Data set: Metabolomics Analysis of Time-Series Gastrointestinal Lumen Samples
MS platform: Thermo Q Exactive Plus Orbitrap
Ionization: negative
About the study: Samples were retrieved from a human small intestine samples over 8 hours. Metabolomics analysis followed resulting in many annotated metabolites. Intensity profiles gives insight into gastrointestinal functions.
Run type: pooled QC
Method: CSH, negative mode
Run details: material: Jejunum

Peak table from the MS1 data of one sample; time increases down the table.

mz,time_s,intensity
463.3265,132,2.4e5
487.3372,132,2.1e5
393.2943,132,1.7e5
201.0240,132,1.5e5
519.2686,132,1.4e5
212.0891,133,5.6e5
637.5208,133,4.7e5
137.0258,133,4.4e5
405.2259,133,4.2e5
377.2710,133,3.7e5
325.1829,133,3.3e5
463.2923,133,3.0e5
212.0547,133,3.0e5
505.3733,133,2.4e5
282.2506,133,2.3e5
358.1498,133,2.2e5
490.2967,133,2.0e5
114.9345,133,1.9e5
202.9859,133,1.8e5
143.1061,133,1.8e5
370.2424,133,1.7e5
393.2827,133,1.6e5
479.2120,133,6.0e5
406.3208,133,4.5e5
156.9418,133,3.0e5
373.2341,133,2.2e5
198.0579,133,1.6e5
341.2239,133,1.6e5
562.3104,134,3.1e5
363.2055,134,2.1e5
304.2119,134,1.5e5
157.1217,135,3.0e5
209.9331,135,1.3e5
401.2892,135,7.7e5
377.2448,135,3.2e5
314.9265,135,3.2e5
262.0199,135,1.9e5
445.2198,135,1.7e5
140.9820,135,1.1e5
137.0258,136,4.2e5
215.0032,136,3.4e5
199.1691,136,1.1e5
223.0189,136,1.1e5
288.9076,136,2.8e5
173.9559,136,5.1e5
292.8903,136,3.0e5
212.9263,136,2.6e5
233.9229,136,2.2e5
352.9277,136,1.1e5
336.9084,136,1.1e5
286.9107,137,6.2e5
210.9303,137,5.5e5
155.9453,137,3.4e5
414.8859,137,2.0e5
292.9447,137,1.9e5
374.8931,137,1.4e5
335.0760,137,1.3e5
364.8878,137,1.1e5
139.0053,137,2.9e5
310.9009,137,2.9e5
116.9708,137,1.5e5
246.9800,137,1.4e5
358.9448,137,1.1e5
212.0515,138,1.9e5
409.2433,138,1.1e5
295.2248,139,2.2e5
354.2379,139,4.6e5
356.2338,139,4.6e5
356.2136,139,3.9e5
340.2532,139,5.7e5
609.4388,139,4.6e5
431.1924,139,4.3e5
256.3128,140,9.8e5
319.2446,140,5.5e5
176.9477,140,7.6e5
156.9957,140,2.6e5
214.0788,141,9.8e5
254.1136,141,8.9e5
256.3569,141,8.3e5
413.2206,141,7.6e5
315.2526,141,6.4e5
317.2487,141,6.3e5
258.2398,141,1.1e6
615.4556,141,1.1e6
304.2101,141,8.5e5
393.2660,141,7.8e5
440.2816,141,7.1e5
313.1905,142,9.1e5
283.2630,142,8.1e5
455.3509,142,4.2e5
401.2890,143,6.7e5
139.0054,143,3.9e5
135.0341,143,2.9e5
325.1832,143,1.8e5
184.0420,144,3.4e5
212.0925,144,3.1e5
171.1012,144,2.1e5
202.9443,144,1.9e5
114.9346,144,1.6e5
212.0559,144,4.1e5
254.9599,144,3.2e5
166.0314,144,1.7e5
143.1061,144,1.7e5
198.0580,144,1.6e5
159.9740,144,1.1e5
286.9107,145,5.8e5
288.9077,145,2.7e5
445.2198,145,1.2e5
269.2477,145,1.2e5
173.9559,145,4.6e5
234.9197,145,3.3e5
211.2267,145,1.9e5
124.9667,145,1.3e5
209.9332,145,1.3e5
227.2005,145,1.2e5
267.2318,146,9.3e5
310.9009,146,3.0e5
213.0210,146,1.3e5
175.9517,146,1.1e5
246.9801,146,1.0e5
233.9229,146,2.3e5
292.8903,147,2.9e5
469.2641,147,2.3e5
262.0199,147,1.9e5
287.9103,147,1.2e5
174.9522,147,7.8e5
232.9780,147,3.8e5
155.9453,147,3.3e5
142.9773,147,2.5e5
244.0635,148,2.6e5
292.9448,148,2.0e5
202.9860,148,1.5e5
353.0866,148,1.2e5
370.8672,148,1.1e5
126.9996,148,3.0e5
116.9708,148,2.6e5
142.0186,148,2.4e5
144.9730,148,1.2e5
305.0220,148,1.2e5
215.0033,148,3.3e5
374.8931,148,1.9e5
163.1112,148,1.7e5
223.0188,148,1.3e5
335.0761,148,1.2e5
393.2943,148,1.2e5
314.9265,149,2.9e5
205.1583,149,2.9e5
212.9260,149,2.3e5
396.9292,149,1.4e5
299.0050,149,1.4e5
336.9088,149,1.1e5
135.0342,149,1.7e5
210.0583,149,1.7e5
439.3051,149,1.6e5
236.9702,149,1.6e5
212.0991,149,1.5e5
218.0051,149,1.4e5
352.9277,149,1.3e5
369.2390,150,4.9e5
505.3736,150,1.7e5
393.2830,150,1.6e5
137.0259,150,4.9e5
284.2661,150,1.5e5
456.2145,151,3.0e5
463.3265,151,2.3e5
445.2528,152,9.6e5
293.1748,152,6.1e5
339.2055,152,6.0e5
345.2603,152,9.9e5
439.2358,152,9.1e5
661.4710,153,9.8e5
141.1265,153,8.7e5
889.7202,154,7.5e5
279.2319,156,8.1e5
339.2058,156,7.7e5
321.2401,157,3.2e5
445.2529,157,8.6e5
155.0001,157,4.5e5
176.9477,158,5.3e5
210.9303,158,4.1e5
137.0257,158,3.6e5
286.9106,158,2.7e5
155.9453,158,2.5e5
234.9197,158,2.3e5
288.9071,158,1.3e5
691.3959,159,8.0e5
208.9333,159,7.6e5
375.2735,159,7.1e5
611.5234,159,4.8e5
368.2457,159,4.4e5
156.9419,159,2.2e5
233.9230,159,1.7e5
227.2004,159,1.5e5
310.9009,159,1.5e5
653.4047,159,1.4e5
173.9560,159,3.7e5
292.8903,159,2.3e5
223.0188,159,1.5e5
118.0281,159,1.3e5
142.9772,160,1.9e5
211.2261,160,1.7e5
116.9268,160,1.3e5
116.9708,160,1.2e5
139.0053,161,4.3e5
212.0957,161,1.8e5
246.9800,161,1.9e5
469.2641,161,1.7e5
421.2928,162,3.3e5
156.9957,162,2.2e5
280.2351,162,1.1e5
625.5389,162,9.5e5
293.1747,162,5.7e5
719.5617,162,3.1e5
214.0634,162,1.6e5
352.9282,162,1.2e5
377.2715,163,8.1e5
463.3266,163,5.3e5
358.1496,163,4.1e5
659.5236,163,3.6e5
351.2499,163,2.0e5
265.1470,163,1.3e5
135.0342,164,2.1e5
176.9477,165,4.3e5
137.0258,165,4.1e5
374.8930,165,1.6e5
469.2639,165,2.6e5
563.2851,165,1.5e5
547.3056,166,3.1e5
116.3254,166,2.7e5
142.9772,166,1.7e5
201.0240,166,1.2e5
212.1273,166,7.9e5
639.2676,166,6.1e5
468.3008,166,3.7e5
232.9780,166,3.5e5
155.9453,166,2.2e5
114.9346,166,1.5e5
418.9114,166,1.4e5
213.0200,166,1.3e5
116.9268,166,1.3e5
262.0198,166,1.2e5
215.0032,166,3.1e5
292.8902,166,2.8e5
288.9075,166,2.5e5
641.2639,166,1.7e5
414.8858,166,1.5e5
209.9330,166,1.4e5
220.0188,166,1.4e5
445.2197,166,1.1e5
208.9333,167,9.5e5
210.9303,167,4.6e5
286.9107,167,4.5e5
233.9229,167,1.9e5
116.9708,167,1.6e5
198.0579,167,1.5e5
234.9195,167,2.5e5
171.1375,167,1.3e5
213.1355,167,1.2e5
474.8513,167,1.1e5
310.9008,168,2.1e5
389.2658,168,1.8e5
439.2815,168,1.0e5
205.1583,168,2.7e5
403.2507,168,2.7e5
405.2468,168,2.1e5
481.3284,168,1.7e5
297.1517,168,1.4e5
118.0281,168,1.4e5
378.2741,169,3.5e5
506.3762,169,2.7e5
379.2310,169,2.2e5
358.9442,169,1.8e5
223.0188,169,1.6e5
370.2424,169,1.6e5
421.2933,169,1.6e5
212.1273,169,9.6e5
304.2130,169,2.6e5
299.0048,169,2.4e5
336.9623,169,2.1e5
148.1115,169,1.2e5
293.1747,170,6.2e5
416.4600,170,5.4e5
449.3112,170,2.1e5
276.9417,170,1.7e5
404.3091,170,1.2e5
212.0140,170,9.5e5
463.3268,170,8.9e5
212.0205,170,7.8e5
637.5393,170,7.6e5
256.2351,170,5.0e5
337.2345,170,4.7e5
433.2526,170,4.1e5
601.5209,170,3.3e5
611.5236,170,2.0e5
163.1112,170,2.0e5
443.2119,170,1.4e5
298.1286,171,1.6e5
139.0054,171,6.0e5
358.1497,171,5.5e5
491.3570,171,2.6e5
135.0342,171,2.5e5
344.1338,171,1.9e5
213.0888,171,1.2e5
156.9419,172,2.5e5
142.9773,172,1.7e5
474.8521,173,1.1e5
382.9130,173,1.1e5
157.1218,174,1.1e6
210.9303,174,5.9e5
234.9196,174,3.1e5
308.2665,174,2.5e5
414.8856,174,2.0e5
355.3204,174,1.8e5
213.0214,174,1.2e5
292.8903,174,3.5e5
262.0199,174,1.7e5
197.0472,175,1.6e5
218.0051,175,1.5e5
220.0188,175,1.5e5
209.9331,175,1.2e5
175.9516,175,1.1e5
137.0258,175,3.5e5
363.2503,175,1.6e5
212.1026,175,1.5e5
212.0479,175,1.5e5
232.9781,175,4.7e5
215.0033,175,4.1e5
155.9453,175,2.8e5
292.9447,175,2.1e5
136.9351,175,1.1e5
174.9522,176,9.0e5
173.9560,176,3.8e5
605.4041,176,6.2e5
374.8931,176,1.8e5
213.1340,176,1.4e5
439.2817,176,1.2e5
447.2172,176,1.1e5
353.3048,177,5.5e5
116.9708,177,2.1e5
270.2510,177,1.7e5
118.0282,177,1.1e5
389.2895,177,8.6e5
212.0510,177,2.2e5
211.2268,177,1.6e5
370.8672,177,1.1e5
137.0258,178,3.6e5
212.9260,178,2.7e5
233.9228,178,2.3e5
479.3183,179,1.5e5
288.9077,179,3.5e5
310.9009,179,2.8e5
157.0854,179,1.4e5
201.0241,179,1.1e5
286.9108,179,7.2e5
760.5170,180,1.9e5
364.8879,180,1.1e5
470.2663,180,1.1e5
445.2198,180,2.8e5
409.2432,180,1.4e5
213.0181,180,1.2e5
287.9104,180,1.2e5
176.9478,181,3.1e5
268.9002,181,1.3e5
215.0085,181,1.1e5
199.1690,181,1.4e5
391.2497,182,2.4e5
393.2456,182,2.4e5
439.2815,182,2.4e5
135.0342,182,2.3e5
212.1270,182,1.1e6
314.9265,182,4.0e5
355.3207,182,2.3e5
148.1115,182,1.6e5
344.1343,182,1.5e5
492.3597,182,1.5e5
358.1499,182,7.0e5
244.0634,182,3.6e5
336.9627,182,2.6e5
223.0187,182,2.5e5
299.0049,182,2.2e5
298.1288,182,2.2e5
358.9446,182,2.0e5
386.2895,183,1.1e6
212.1333,183,8.8e5
293.1744,183,6.9e5
695.5621,183,6.2e5
464.3287,183,5.5e5
449.3100,183,4.7e5
254.9598,183,3.4e5
396.9290,183,3.1e5
625.5384,183,2.8e5
276.9416,183,2.7e5
404.4506,183,1.5e5
212.0581,183,5.6e5
369.2995,183,4.0e5
404.4617,183,3.6e5
336.9086,183,1.7e5
304.2109,183,1.6e5
236.9703,183,1.6e5
197.0472,183,1.4e5
